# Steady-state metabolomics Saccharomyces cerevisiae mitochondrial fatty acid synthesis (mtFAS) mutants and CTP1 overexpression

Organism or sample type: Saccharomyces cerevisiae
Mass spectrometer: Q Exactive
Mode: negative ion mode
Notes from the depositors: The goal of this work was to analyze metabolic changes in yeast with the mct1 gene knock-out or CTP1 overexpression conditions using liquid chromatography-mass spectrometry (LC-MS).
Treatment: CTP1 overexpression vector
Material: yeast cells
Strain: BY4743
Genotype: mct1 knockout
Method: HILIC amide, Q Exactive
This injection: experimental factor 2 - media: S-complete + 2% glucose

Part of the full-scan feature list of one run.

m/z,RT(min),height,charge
215.033,9.11,7.0e6,-
83.014,9.11,3.9e6,-
83.025,9.12,6.3e6,-
91.030,9.12,5.5e6,-
132.057,9.12,4.7e6,-
85.030,9.12,2.1e7,-
73.029,9.12,1.6e7,1
215.033,9.12,8.0e6,-
83.014,9.12,3.7e6,-
111.009,9.12,3.5e6,-
130.088,9.14,2.2e7,-
116.072,9.14,1.5e7,-
116.929,9.14,1.3e7,-
200.056,9.14,1.1e7,-
178.051,9.14,7.0e6,-
334.070,9.16,2.1e7,1
367.105,9.16,8.9e6,1
178.051,9.16,8.6e6,-
134.895,9.16,7.5e6,-
73.029,9.17,1.9e7,1
215.033,9.17,1.5e7,-
175.061,9.17,6.4e6,-
188.093,9.17,5.0e6,-
217.030,9.17,4.9e6,-
111.020,9.17,4.5e6,-
187.025,9.17,4.1e6,-
89.025,9.17,1.3e7,-
178.051,9.20,9.5e6,-
130.088,9.20,1.1e7,1
116.072,9.20,8.9e6,1
215.033,9.20,6.2e6,1
334.070,9.21,1.5e7,1
116.929,9.21,1.0e7,-
361.089,9.21,6.2e6,1
134.895,9.21,6.0e6,-
278.981,9.21,3.9e6,-
367.105,9.21,3.8e6,-
178.051,9.23,9.2e6,-
117.020,9.23,1.6e7,1
87.009,9.23,1.4e7,-
85.030,9.24,1.9e7,-
91.030,9.24,6.5e6,-
132.057,9.24,5.2e6,1
134.036,9.24,4.8e6,1
98.025,9.24,4.2e6,-
83.025,9.24,6.5e6,-
148.052,9.24,4.5e6,1
122.036,9.24,4.4e6,-
85.030,9.25,1.1e7,-
116.929,9.25,8.4e6,-
334.070,9.26,1.2e7,1
361.089,9.26,4.9e6,1
117.020,9.27,1.8e7,1
215.033,9.27,3.6e6,-
83.025,9.27,7.1e6,-
91.030,9.27,6.0e6,-
134.036,9.27,3.7e6,1
98.025,9.27,3.7e6,-
178.051,9.28,7.1e6,-
132.057,9.28,3.8e6,-
85.030,9.29,1.8e7,-
73.029,9.29,1.1e7,-
178.051,9.29,4.9e6,-
83.025,9.29,4.0e6,-
91.030,9.29,3.6e6,-
120.057,9.30,3.5e6,-
85.030,9.31,1.0e7,-
116.929,9.32,8.7e6,-
116.072,9.32,8.5e6,-
101.025,9.32,8.3e6,-
586.096,9.33,5.3e6,1
130.088,9.35,1.2e7,1
134.895,9.35,9.0e6,-
116.929,9.35,7.7e6,-
116.072,9.35,7.4e6,1
101.025,9.39,2.1e7,-
91.030,9.39,8.1e6,-
83.025,9.39,7.3e6,-
132.057,9.39,5.9e6,1
148.052,9.39,5.5e6,1
134.036,9.39,5.3e6,-
122.036,9.39,4.5e6,-
98.025,9.39,4.3e6,-
107.037,9.39,4.3e6,-
120.057,9.39,4.0e6,-
145.052,9.39,3.8e6,-
107.025,9.39,3.8e6,-
124.052,9.39,3.5e6,-
95.025,9.39,3.5e6,-
136.052,9.39,3.5e6,-
105.046,9.39,3.4e6,-
85.030,9.40,1.5e7,-
87.009,9.40,1.3e7,-
99.009,9.40,6.7e6,-
73.029,9.40,1.7e7,1
290.088,9.40,1.1e7,1
586.096,9.43,9.1e6,1
130.088,9.43,1.3e7,1
290.088,9.43,8.9e6,-
134.895,9.44,1.1e7,-
195.051,9.44,9.2e6,1
116.929,9.44,8.6e6,-
116.072,9.44,8.3e6,-
278.981,9.44,4.7e6,1
175.062,9.44,3.8e6,-
73.029,9.44,1.4e7,-
71.014,9.46,2.1e7,-
73.029,9.47,1.6e7,-
83.025,9.48,8.6e6,-
91.030,9.48,8.0e6,-
132.057,9.48,5.7e6,-
134.036,9.48,5.3e6,-
122.036,9.48,4.9e6,-
148.052,9.48,4.8e6,-
120.057,9.48,3.8e6,-
136.052,9.48,3.7e6,-
145.052,9.48,3.5e6,-
95.014,9.49,4.3e6,-
586.096,9.49,1.2e7,1
85.030,9.50,1.2e7,-
83.025,9.50,3.5e6,-
73.029,9.50,2.0e7,-
134.895,9.51,1.6e7,-
130.088,9.51,1.4e7,-
116.929,9.51,9.1e6,-
116.072,9.51,8.4e6,1
278.981,9.51,6.5e6,-
136.892,9.51,4.9e6,-
292.140,9.51,4.5e6,-
83.025,9.51,7.7e6,-
91.030,9.51,5.6e6,-
98.025,9.51,5.3e6,-
134.036,9.51,4.9e6,-
122.036,9.51,4.5e6,-
148.052,9.51,4.1e6,-
132.057,9.51,3.7e6,-
71.014,9.52,2.1e7,-
73.029,9.52,1.9e7,1
99.009,9.52,7.5e6,-
131.035,9.52,6.7e6,-
75.009,9.52,3.6e6,-
87.009,9.54,1.1e7,-
83.025,9.54,3.8e6,-
89.025,9.54,2.2e7,-
85.030,9.54,9.3e6,-
175.061,9.54,6.1e6,1
361.089,9.55,6.4e6,-
586.096,9.55,5.6e6,-
85.030,9.56,6.1e6,-
178.051,9.58,1.0e7,-
73.029,9.58,1.8e7,1
175.061,9.58,5.0e6,-
85.004,9.58,4.5e6,-
134.895,9.61,1.9e7,-
334.070,9.61,1.9e7,1
361.089,9.61,1.7e7,1
282.065,9.61,1.1e7,1
116.929,9.61,9.3e6,-
188.057,9.61,9.1e6,1
175.062,9.61,8.4e6,-
278.981,9.61,6.4e6,-
136.892,9.61,5.8e6,-
292.140,9.61,4.7e6,-
200.057,9.61,4.4e6,-
278.124,9.61,3.7e6,-
202.109,9.61,3.6e6,-
311.038,9.61,3.5e6,-
134.036,9.62,3.9e6,-
120.057,9.62,3.7e6,-
178.051,9.62,1.5e7,-
188.112,9.62,4.1e6,-
298.093,9.62,3.9e6,1
87.009,9.62,5.1e6,-
83.025,9.64,8.1e6,-
91.030,9.64,7.2e6,-
178.051,9.64,6.6e6,-
132.057,9.64,5.3e6,1
134.036,9.64,5.2e6,-
122.036,9.64,4.9e6,-
148.052,9.64,4.6e6,-
98.025,9.64,4.3e6,-
107.037,9.64,3.9e6,-
120.057,9.64,3.7e6,-
145.052,9.64,3.6e6,-
71.014,9.65,1.7e7,-
117.020,9.65,1.3e7,1
73.029,9.65,6.1e6,-
116.036,9.65,3.6e6,-
95.014,9.65,3.6e6,-
85.030,9.66,5.1e6,-
83.025,9.67,5.7e6,-
91.030,9.67,4.1e6,-
122.036,9.67,3.5e6,-
98.025,9.67,3.4e6,-
71.014,9.68,1.9e7,-
87.009,9.68,1.1e7,-
73.029,9.68,9.4e6,-
88.043,9.68,7.0e6,-
116.036,9.68,6.3e6,-
89.044,9.68,4.3e6,-
